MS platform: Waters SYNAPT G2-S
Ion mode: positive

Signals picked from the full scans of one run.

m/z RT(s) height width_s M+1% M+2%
359.042 134 1.1e3 36 - -
159.024 134 1.0e3 45 - -
191.001 134 1.0e3 19 - -
233.087 134 9.5e2 13 - -
173.028 134 9.2e2 5 - -
229.069 134 8.2e2 15 - -
187.976 134 7.6e2 48 - -
141.040 134 7.1e2 40 - -
118.086 134 6.7e2 15 - -
246.951 134 4.0e2 20 - -
223.005 135 1.7e3 39 - -
301.976 135 1.2e3 29 - -
169.062 135 8.5e2 33 - -
235.038 135 8.1e2 29 - -
286.124 135 7.4e2 12 - -
234.086 135 6.7e2 15 - -
113.018 135 6.4e2 18 - -
206.018 135 5.9e2 17 - -
240.990 135 5.6e2 9 - -
406.929 135 4.2e2 8 - -
321.116 136 1.8e3 7 - -
368.985 136 1.4e3 17 - -
317.025 136 1.4e3 6 - -
343.063 136 1.1e3 8 - -
433.067 136 1.1e3 6 - -
265.037 136 1.0e3 18 - -
257.151 136 1.0e3 8 - -
299.978 136 9.8e2 16 - -
201.061 136 9.3e2 23 - -
289.113 136 8.4e2 8 - -
291.101 136 8.3e2 9 - -
226.940 136 7.5e2 34 - -
237.028 136 5.9e2 15 - -
132.045 136 5.7e2 6 - -
172.990 137 3.2e3 16 - -
157.017 137 3.0e3 12 - -
270.966 137 2.2e3 13 - -
321.061 137 1.4e3 10 - -
375.044 137 1.1e3 8 - -
291.010 137 9.6e2 28 - -
